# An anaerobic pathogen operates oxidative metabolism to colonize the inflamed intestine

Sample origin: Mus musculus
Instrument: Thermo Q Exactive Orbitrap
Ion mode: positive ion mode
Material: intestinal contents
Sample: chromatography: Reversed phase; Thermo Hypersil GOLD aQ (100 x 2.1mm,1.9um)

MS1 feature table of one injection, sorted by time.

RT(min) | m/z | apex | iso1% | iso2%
11.08 | 118.0862 | 2.6e6 | - | -
11.08 | 277.0470 | 3.9e6 | 17 | -
11.08 | 90.5262 | 7.5e5 | - | -
11.09 | 300.1229 | 8.0e5 | - | -
11.10 | 549.3204 | 2.1e6 | 29 | 6
11.11 | 83.0608 | 1.5e6 | - | -
11.11 | 514.2835 | 8.8e5 | 26 | -
11.11 | 496.2727 | 8.2e5 | 26 | -
11.12 | 260.1492 | 7.4e5 | 14 | -
11.12 | 262.1649 | 2.1e6 | 14 | -
11.13 | 83.0609 | 1.4e6 | - | -
11.13 | 612.2700 | 7.7e6 | 13 | -
11.13 | 531.3100 | 2.6e6 | 27 | 4
11.13 | 427.1897 | 1.4e6 | 23 | 5
11.14 | 613.2623 | 1.9e6 | 32 | 7
11.14 | 616.2220 | 1.4e6 | 28 | 9
11.14 | 628.2931 | 1.2e6 | 46 | -
11.15 | 594.2402 | 1.4e6 | 30 | 9
11.16 | 606.3175 | 1.4e6 | 38 | 17
11.17 | 83.0609 | 1.1e6 | - | -
11.18 | 411.1914 | 2.3e6 | 26 | 4
11.22 | 489.3073 | 1.2e6 | - | -
11.23 | 260.1493 | 1.6e6 | 14 | -
11.26 | 118.0862 | 2.1e6 | - | -
11.27 | 349.2585 | 1.6e6 | 19 | 2
11.27 | 434.1811 | 1.3e6 | 25 | 4
11.27 | 613.2826 | 1.2e6 | 31 | 8
11.27 | 118.0862 | 2.1e6 | - | -
11.31 | 118.0862 | 2.1e6 | - | -
11.34 | 612.3716 | 5.1e6 | 64 | -
11.35 | 83.0609 | 1.2e6 | - | -
11.35 | 533.3256 | 1.8e6 | 26 | 4
11.37 | 442.1643 | 3.7e6 | 19 | 4
11.37 | 464.1463 | 1.6e6 | 19 | 4
11.37 | 643.2928 | 1.0e6 | 31 | 8
11.39 | 341.1706 | 1.0e6 | 20 | -
11.40 | 83.0609 | 1.3e6 | 2 | -
11.41 | 486.3214 | 4.8e6 | 31 | 5
11.41 | 118.0862 | 2.3e6 | - | -
11.41 | 83.0609 | 1.2e6 | - | -
